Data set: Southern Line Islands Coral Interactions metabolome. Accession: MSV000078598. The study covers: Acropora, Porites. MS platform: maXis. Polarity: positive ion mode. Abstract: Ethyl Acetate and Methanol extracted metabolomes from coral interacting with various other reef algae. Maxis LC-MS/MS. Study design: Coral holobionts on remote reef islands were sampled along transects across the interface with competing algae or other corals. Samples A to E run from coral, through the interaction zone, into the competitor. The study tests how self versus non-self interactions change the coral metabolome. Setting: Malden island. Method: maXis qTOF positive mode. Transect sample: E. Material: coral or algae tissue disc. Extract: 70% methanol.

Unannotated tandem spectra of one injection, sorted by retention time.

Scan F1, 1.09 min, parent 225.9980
98.959 100
120.952 81
138.964 80
99.973 70
101.947 54
147.027 53
116.931 52
162.939 48
96.940 46
210.107 45

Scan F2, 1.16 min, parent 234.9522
198.929 100
216.939 81
116.929 46
157.977 46
98.935 45
154.935 45
201.916 44
174.983 42
206.026 41
136.972 39

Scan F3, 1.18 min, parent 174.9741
156.962 100
133.980 87
138.953 87
116.979 67
102.901 61
106.962 59
115.966 53
158.969 50
96.042 49
132.004 49

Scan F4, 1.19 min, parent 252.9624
198.928 100
216.935 65
156.978 63
234.946 45
198.949 38
200.925 35
166.130 33
239.952 33
214.908 31
164.998 30

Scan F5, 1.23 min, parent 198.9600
140.962 100
138.949 80
156.964 75
174.970 69
120.958 39
134.938 39
106.993 36
141.948 34
153.941 34
116.976 32

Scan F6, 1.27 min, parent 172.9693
156.964 100
116.931 76
138.952 49
140.947 39
156.070 34
114.131 33
106.962 31
106.990 28
138.931 28
134.944 26

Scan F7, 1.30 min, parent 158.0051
106.964 100
133.978 73
106.993 56
115.971 38
97.959 37
144.981 37
154.987 32
111.960 30
135.977 30
88.950 29

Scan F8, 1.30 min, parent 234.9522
154.935 100
134.942 79
146.933 54
194.961 48
190.996 46
152.952 45
182.916 44
135.926 43
118.965 40
184.982 40

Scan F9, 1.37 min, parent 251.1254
198.930 100
216.936 64
194.902 60
234.950 48
150.960 41
177.933 39
115.006 38
135.076 35
220.877 35
152.955 34

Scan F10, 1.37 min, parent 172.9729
156.961 100
138.952 73
134.942 61
116.931 47
90.905 41
110.007 41
134.981 41
136.970 41
140.951 41
157.957 41

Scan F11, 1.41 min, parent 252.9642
216.941 100
198.924 58
234.948 40
199.933 39
207.945 36
216.923 36
200.930 31
217.935 31
135.120 31
212.908 30

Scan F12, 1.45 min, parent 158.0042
133.978 100
138.950 39
97.953 37
152.961 37
98.958 34
128.064 34
102.045 31
124.972 29
116.929 25
117.953 25

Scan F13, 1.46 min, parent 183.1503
124.975 100
116.973 75
120.955 73
138.962 62
100.898 48
154.955 48
120.979 44
146.974 43
158.957 42
101.949 41

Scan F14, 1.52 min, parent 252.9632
234.949 100
198.928 56
235.942 39
164.924 37
148.952 30
165.918 30
200.945 30
191.938 29
186.928 28
158.930 26

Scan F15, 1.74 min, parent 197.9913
138.950 100
156.963 36
174.975 29
158.964 25
139.951 24
118.919 23
116.978 23
146.969 23
161.074 22
134.949 21

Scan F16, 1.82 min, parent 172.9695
138.951 100
156.964 68
116.933 54
107.845 46
97.959 31
134.943 29
116.981 29
132.995 25
61.927 25
114.129 24

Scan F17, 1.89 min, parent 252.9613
198.924 100
235.952 56
252.959 49
177.909 45
216.939 44
128.986 42
56.063 41
234.947 41
121.111 38
178.929 37

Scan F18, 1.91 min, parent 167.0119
106.960 100
134.944 45
152.957 43
138.955 34
122.935 16
108.056 6

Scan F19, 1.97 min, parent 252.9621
198.928 100
216.935 55
127.937 42
164.993 40
191.943 35
180.919 34
116.931 32
121.065 32
139.117 32
167.918 32

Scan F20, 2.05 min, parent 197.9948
156.962 100
120.951 52
174.970 48
106.962 36
96.940 35
166.932 33
138.873 33
140.947 33
157.968 33
139.947 31

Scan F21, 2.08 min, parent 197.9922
138.950 100
174.972 44
105.958 35
110.980 34
125.010 32
156.963 31
173.952 29
152.955 27
157.955 27
131.038 26

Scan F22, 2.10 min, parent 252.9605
234.953 100
216.939 58
137.967 46
152.943 43
152.960 43
218.940 40
162.142 39
211.126 38
200.926 37
213.929 37

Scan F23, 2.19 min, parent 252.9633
234.948 100
236.945 82
168.052 62
216.934 58
157.033 52
199.939 49
134.937 47
156.967 44
180.918 44
115.967 43

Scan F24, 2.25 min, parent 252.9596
216.944 100
236.947 68
166.957 34
234.951 32
198.928 32
214.931 26
183.912 24
158.927 22
168.967 22
134.940 20

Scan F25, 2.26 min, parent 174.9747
174.974 100
156.960 67
138.953 37
130.067 29
147.092 29
139.950 28
133.980 27
117.073 26
137.978 25
134.074 24

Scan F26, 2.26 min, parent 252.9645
198.929 100
234.947 56
216.943 52
155.918 41
236.946 40
217.939 38
200.928 37
236.974 37
160.086 34
136.975 33

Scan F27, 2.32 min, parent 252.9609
198.926 100
234.948 75
235.951 63
216.942 55
112.926 49
130.001 45
140.921 43
52.063 42
199.929 42
156.974 41

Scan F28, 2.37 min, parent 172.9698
138.951 100
156.960 94
134.941 66
118.969 42
127.940 39
152.950 36
116.930 35
120.947 33
122.002 32
88.951 31

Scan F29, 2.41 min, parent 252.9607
198.931 100
216.939 88
184.925 57
142.007 51
122.975 49
167.915 49
111.087 48
158.927 47
219.271 46
153.931 45

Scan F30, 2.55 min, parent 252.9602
234.950 100
198.928 56
235.957 37
232.965 36
147.114 32
156.978 32
173.949 31
235.930 31
148.886 28
157.987 28

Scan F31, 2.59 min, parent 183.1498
133.980 100
98.961 96
116.973 84
156.973 83
97.993 58
142.986 57
154.958 52
138.948 49
136.947 47
148.952 44

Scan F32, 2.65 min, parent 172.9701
138.953 100
156.959 73
116.976 62
120.995 57
116.928 50
130.967 48
171.092 46
130.010 45
152.953 44
170.960 43

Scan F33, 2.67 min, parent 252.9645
234.949 100
198.927 67
217.944 64
156.974 58
152.953 44
133.908 42
138.966 36
200.925 36
164.968 35
216.939 35

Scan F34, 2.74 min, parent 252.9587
216.940 100
234.948 41
198.927 40
236.944 40
200.936 34
217.945 27
201.928 26
138.962 24
235.952 24
176.931 24

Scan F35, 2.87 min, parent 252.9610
234.946 100
198.931 80
236.945 70
216.935 69
173.934 40
164.965 40
132.954 36
164.922 36
168.972 36
200.936 36

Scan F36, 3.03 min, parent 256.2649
199.923 100
200.925 91
218.938 73
234.941 63
235.956 57
202.981 52
132.901 49
186.936 49
213.073 49
124.938 48

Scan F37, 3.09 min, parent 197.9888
134.944 100
174.976 94
156.969 81
138.953 62
131.953 43
154.986 41
158.957 38
98.976 36
120.952 35
101.104 32

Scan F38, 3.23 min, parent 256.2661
141.023 100
236.950 97
185.112 56
207.031 55
247.832 53
198.930 48
199.930 48
253.944 47
110.974 45
217.924 45

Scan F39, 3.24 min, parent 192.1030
134.060 100
150.093 60
108.083 52
132.081 41
105.950 39
135.954 39
134.942 38
87.939 36
125.094 36
186.930 36

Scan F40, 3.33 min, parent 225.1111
138.964 100
158.972 88
112.956 85
184.972 52
139.077 51
98.964 49
154.072 42
138.934 41
97.995 40
126.969 40

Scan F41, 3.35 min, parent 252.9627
234.952 100
199.927 61
198.926 56
156.978 49
180.908 47
107.047 44
133.007 38
157.013 38
173.908 38
166.081 38

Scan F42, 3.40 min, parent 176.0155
128.957 100
106.965 49
110.068 47
124.956 45
138.952 45
152.940 43
141.115 41
140.942 37
140.105 32
156.966 32

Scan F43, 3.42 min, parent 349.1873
349.182 100
203.961 36
176.910 35
254.894 34
136.059 32
258.913 32
165.057 30
250.861 30
255.116 29
256.906 27

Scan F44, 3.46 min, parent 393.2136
393.211 100
348.912 15
377.900 15
368.871 14
132.051 13
147.037 13
263.090 13
290.927 13
200.888 12
391.279 12

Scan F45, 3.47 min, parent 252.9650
234.945 100
198.923 79
212.919 46
161.967 46
216.936 46
176.942 42
135.094 41
126.020 40
208.922 38
235.930 37

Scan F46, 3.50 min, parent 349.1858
349.184 100
154.930 15
335.857 11
241.221 11
226.914 10
224.916 9
152.957 8
318.893 8
134.104 8
272.883 8

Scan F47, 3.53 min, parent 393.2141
393.209 100
149.019 33
269.913 16
271.131 14
214.917 14
220.951 13
157.013 13
335.055 13
391.285 13
315.373 13

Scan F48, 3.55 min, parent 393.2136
272.893 100
283.211 90
320.901 83
149.021 80
164.919 80
191.037 78
130.999 76
353.870 76
252.848 73
341.042 73

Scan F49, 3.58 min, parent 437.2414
312.876 100
308.362 94
324.376 90
311.986 83
296.353 81
253.152 77
420.811 77
378.873 75
430.803 75
229.075 69

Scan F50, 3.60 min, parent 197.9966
120.949 100
156.967 89
138.950 78
174.976 76
157.965 53
178.893 51
140.961 50
161.125 48
178.928 47
118.933 46

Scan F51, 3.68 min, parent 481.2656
481.261 100
432.320 28
378.792 25
196.035 22
307.251 20
368.856 20
404.837 20
418.800 20
479.284 18
398.284 17

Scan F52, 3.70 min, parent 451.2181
451.213 100
301.180 39
265.021 38
223.974 36
407.180 35
279.153 34
412.862 34
200.959 33
430.233 33
256.785 32

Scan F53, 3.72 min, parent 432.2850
133.086 100
319.911 61
308.914 59
111.012 48
154.047 48
336.835 47
248.886 46
261.131 46
322.804 46
133.103 44

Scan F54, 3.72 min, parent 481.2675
481.261 100
378.823 19
308.872 17
357.933 16
224.087 15
345.367 15
392.818 15
424.391 15
290.890 15
360.835 15

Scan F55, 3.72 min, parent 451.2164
451.218 100
449.201 39
448.269 38
340.876 35
390.376 35
202.250 35
349.187 34
353.919 33
362.875 33
304.991 32

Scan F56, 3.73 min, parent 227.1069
138.964 100
134.951 68
156.973 68
116.976 60
153.949 57
174.986 54
144.957 52
165.134 52
174.904 51
103.055 50

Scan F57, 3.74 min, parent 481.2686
481.262 100
312.886 25
352.819 25
372.834 24
340.814 23
381.803 22
394.291 22
239.090 21
479.252 21
366.901 20

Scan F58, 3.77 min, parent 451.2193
451.213 100
449.247 69
107.971 47
277.065 46
326.937 46
394.227 44
205.125 41
444.849 41
342.300 40
377.375 39

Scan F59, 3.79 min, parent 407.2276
407.223 100
319.906 27
405.175 27
310.377 22
149.100 22
357.424 22
359.244 21
405.221 21
304.918 21
303.963 20

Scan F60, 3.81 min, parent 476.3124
357.884 100
133.085 93
309.845 91
178.119 86
351.881 82
90.060 79
187.009 75
279.159 75
359.852 72
383.824 72

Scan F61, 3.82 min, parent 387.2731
205.128 100
178.118 79
128.988 51
317.395 51
349.849 46
149.025 46
332.027 46
165.016 45
198.971 44
150.984 40

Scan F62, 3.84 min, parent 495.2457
495.247 100
402.818 27
354.133 25
358.939 25
368.902 25
368.073 24
307.199 22
437.234 22
391.195 21
382.777 20

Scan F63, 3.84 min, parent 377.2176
377.215 100
299.924 25
305.850 19
258.936 18
320.865 18
359.154 18
373.923 18
127.108 18
225.116 17
238.039 16

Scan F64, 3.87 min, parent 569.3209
567.294 100
398.956 98
389.001 94
395.929 94
460.931 89
225.149 87
499.244 83
250.159 75
400.839 75
411.169 75

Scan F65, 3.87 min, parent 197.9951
156.964 100
140.960 92
158.971 90
174.971 90
175.974 83
105.954 50
120.954 50
169.093 50
127.937 49
143.961 48

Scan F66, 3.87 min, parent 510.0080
449.833 100
412.858 95
454.803 92
416.823 85
352.378 84
245.110 81
127.164 77
330.987 76
471.823 76
486.795 69

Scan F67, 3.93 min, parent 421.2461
421.241 100
226.908 13
304.814 13
140.923 11
121.084 10
278.864 10
208.103 10
93.070 9
223.911 9
315.215 9

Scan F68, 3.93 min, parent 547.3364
133.084 100
376.406 59
404.830 50
450.514 46
132.072 45
456.826 40
489.174 40
376.000 39
482.973 39
488.839 39

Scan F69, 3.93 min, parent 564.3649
133.085 100
472.809 45
506.797 45
173.014 42
525.635 42
145.052 39
411.969 39
370.077 38
435.806 38
500.909 38

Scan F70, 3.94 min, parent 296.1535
235.915 100
185.117 92
230.934 90
191.963 83
137.101 75
151.114 75
278.897 73
281.229 73
141.065 68
194.941 65

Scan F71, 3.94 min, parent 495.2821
495.277 100
341.233 30
165.047 27
356.004 27
306.976 24
374.917 23
437.854 22
457.005 22
248.133 22
378.230 22

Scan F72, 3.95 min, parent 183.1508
156.976 100
133.977 84
116.972 76
115.967 71
106.965 54
124.978 49
130.935 45
112.116 44
88.951 41
101.947 38

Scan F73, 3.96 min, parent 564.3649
133.087 100
428.340 64
495.263 52
146.063 34
402.471 31
282.857 31
328.205 31
561.217 30
198.083 29
417.006 29

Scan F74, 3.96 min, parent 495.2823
495.283 100
448.332 37
285.053 36
314.106 34
157.096 31
421.828 30
132.102 30
414.360 30
371.806 29
281.970 28

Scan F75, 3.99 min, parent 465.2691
465.267 100
463.245 17
295.881 16
319.243 14
209.132 13
286.959 12
139.082 12
413.308 12
302.169 11
316.917 11

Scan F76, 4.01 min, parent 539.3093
539.307 100
537.259 65
401.848 47
95.010 42
386.473 39
472.831 36
479.215 36
466.426 33
120.077 32
446.859 32

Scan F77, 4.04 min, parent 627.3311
627.326 100
501.117 59
625.312 54
506.998 41
525.050 39
501.808 38
535.772 38
534.805 36
217.101 36
553.740 35

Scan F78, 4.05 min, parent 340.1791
133.085 100
277.095 100
261.909 96
290.893 96
316.884 94
143.112 92
219.142 92
324.989 92
291.134 90
311.898 88

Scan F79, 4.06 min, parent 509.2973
509.291 100
507.276 11
169.037 9
184.097 8
300.027 8
353.122 8
327.160 8
352.901 8
439.813 8
393.370 8

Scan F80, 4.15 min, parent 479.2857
479.287 100
386.246 13
333.941 12
359.241 12
394.053 12
283.848 11
293.069 11
314.141 11
352.950 11
370.038 11

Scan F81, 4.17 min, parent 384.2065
205.129 100
156.134 31
309.936 24
359.871 23
308.886 22
124.079 22
300.883 22
320.373 21
133.084 21
287.987 21

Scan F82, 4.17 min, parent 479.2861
479.282 100
477.251 27
355.831 24
376.711 20
463.195 20
384.812 19
411.161 19
419.325 19
191.106 19
189.966 18

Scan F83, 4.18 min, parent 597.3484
597.342 100
595.333 40
416.693 29
135.055 28
159.103 27
485.351 25
277.178 24
456.949 24
460.303 24
282.886 23

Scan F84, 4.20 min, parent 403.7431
230.934 100
388.825 100
257.928 90
362.273 88
335.365 86
191.103 81
219.136 81
315.391 78
185.130 76
346.404 76

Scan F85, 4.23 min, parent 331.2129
175.940 100
173.053 92
261.166 74
247.067 72
135.113 70
288.021 70
121.012 69
291.093 69
308.036 69
309.911 69

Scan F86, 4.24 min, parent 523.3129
523.306 100
521.300 61
254.077 38
387.107 36
150.967 34
353.915 33
207.113 31
406.497 31
343.984 31
284.871 30

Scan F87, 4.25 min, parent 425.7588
327.163 100
205.139 94
276.092 81
331.229 81
111.070 80
246.949 78
358.362 78
338.129 77
347.879 73
384.207 69

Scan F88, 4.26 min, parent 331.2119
331.210 100
133.103 22
234.901 22
259.910 21
223.096 21
200.947 20
183.081 20
196.043 20
276.963 18
264.898 18

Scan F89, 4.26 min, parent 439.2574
166.092 100
144.076 70
339.867 45
373.946 43
322.972 38
133.087 36
265.056 35
396.420 34
177.110 34
279.150 32

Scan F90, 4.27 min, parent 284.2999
240.166 100
196.113 54
269.916 53
105.071 51
184.971 51
198.127 51
197.884 50
227.884 50
180.112 47
184.108 46

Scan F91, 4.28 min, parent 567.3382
567.335 100
567.341 71
417.124 23
350.874 21
523.070 20
466.800 19
378.816 19
368.031 18
380.833 16
384.937 16

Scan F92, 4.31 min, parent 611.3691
611.363 100
466.907 25
331.074 23
346.981 22
272.953 19
448.796 19
512.499 18
583.957 18
410.851 18
435.213 18

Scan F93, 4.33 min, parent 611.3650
611.365 100
609.354 14
484.426 13
538.886 13
388.922 13
503.307 12
223.122 12
405.851 12
486.189 12
201.105 11

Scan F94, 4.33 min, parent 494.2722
494.269 100
133.089 35
463.520 25
458.247 23
350.084 22
378.843 22
468.233 22
444.895 22
446.917 22
455.168 22

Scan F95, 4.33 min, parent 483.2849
133.086 100
453.450 60
167.039 59
367.370 55
370.900 54
134.092 47
144.075 47
369.827 47
376.900 47
451.828 45

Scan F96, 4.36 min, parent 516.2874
516.293 100
425.392 50
385.828 49
144.079 47
334.913 47
493.263 47
166.092 45
354.920 45
315.038 44
431.034 43

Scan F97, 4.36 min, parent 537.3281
537.325 100
358.385 33
153.098 26
367.451 26
350.855 23
495.263 23
66.027 22
444.913 21
135.115 21
455.776 21

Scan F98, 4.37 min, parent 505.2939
133.089 100
166.094 68
323.932 67
390.884 66
441.477 62
289.161 59
225.110 58
439.872 58
456.830 57
353.908 55

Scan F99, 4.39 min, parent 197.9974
156.962 100
120.955 75
174.971 63
158.993 49
105.071 46
154.938 43
161.897 41
169.933 41
140.963 40
176.982 39

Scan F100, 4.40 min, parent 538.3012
538.295 100
480.475 32
442.833 28
144.083 27
166.087 27
412.261 27
102.055 25
498.458 25
507.483 24
498.507 23

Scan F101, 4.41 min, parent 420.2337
391.869 100
371.219 94
356.399 88
251.947 75
297.911 75
225.018 73
235.103 72
219.130 70
250.175 69
300.887 69

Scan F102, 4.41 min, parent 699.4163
381.000 100
697.415 92
248.111 73
237.109 72
541.913 67
674.479 65
504.269 63
606.988 63
462.720 60
464.692 60

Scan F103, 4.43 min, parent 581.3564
581.351 100
579.339 78
579.303 52
299.728 50
406.971 41
488.281 39
544.678 38
418.813 36
371.998 34
371.146 33

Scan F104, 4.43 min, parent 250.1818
234.951 100
216.944 68
186.928 55
166.159 46
140.982 45
144.088 45
208.945 44
198.927 43
211.062 43
156.055 40

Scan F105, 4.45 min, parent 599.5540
599.548 100
352.038 21
369.809 19
460.351 19
460.417 19
141.153 18
456.792 17
315.922 17
487.001 16
457.124 16

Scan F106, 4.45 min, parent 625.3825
625.377 100
183.032 38
515.915 37
448.821 36
468.798 36
509.893 32
433.973 29
623.364 29
455.797 28
511.287 28

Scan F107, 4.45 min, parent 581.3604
377.863 100
446.901 100
488.879 88
478.335 86
445.181 79
333.051 74
133.087 72
361.345 72
550.238 72
428.831 71

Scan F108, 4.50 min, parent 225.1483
156.975 100
138.963 47
158.967 41
192.959 41
139.030 40
120.952 36
115.962 34
168.923 33
101.952 32
125.154 30

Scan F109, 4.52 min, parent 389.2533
389.253 100
149.030 20
280.838 15
226.956 13
288.129 13
160.126 12
365.070 12
222.139 12
324.924 11
307.879 11

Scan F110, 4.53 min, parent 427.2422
427.245 100
340.050 31
351.859 28
364.864 28
370.892 27
124.081 26
347.378 26
425.716 26
274.870 25
228.888 24

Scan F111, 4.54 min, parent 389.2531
389.251 100
329.164 7
238.026 7
302.888 7
352.927 7
177.092 7
290.112 7
220.023 6
359.199 6
269.909 6

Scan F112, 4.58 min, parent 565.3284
565.325 100
295.090 25
147.078 24
312.992 23
378.160 21
68.965 19
410.834 17
216.858 16
326.145 16
442.489 16

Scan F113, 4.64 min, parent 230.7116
209.152 100
163.064 50
177.034 47
182.989 47
156.946 44
179.967 44
174.970 43
188.072 43
95.046 41
192.979 41

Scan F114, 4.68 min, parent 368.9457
368.943 100
366.945 71
353.918 27
355.916 25
351.920 16
354.916 11
288.022 10
289.013 8
287.016 8
352.929 6

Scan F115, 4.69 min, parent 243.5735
140.145 100
226.172 70
163.145 43
224.146 42
102.053 42
195.932 39
209.155 38
187.061 38
123.114 36
221.174 36

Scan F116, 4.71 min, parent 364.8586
140.142 100
338.305 93
363.258 89
284.079 72
251.928 71
300.885 71
251.112 65
254.109 65
282.211 63
307.206 63

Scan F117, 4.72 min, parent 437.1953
420.169 100
320.890 95
385.902 93
356.864 84
317.131 82
370.816 80
177.127 78
314.833 75
241.073 73
287.971 73

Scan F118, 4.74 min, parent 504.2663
504.265 100
171.001 72
428.376 70
420.736 58
380.009 57
270.901 49
173.102 48
205.005 47
222.127 46
366.707 46
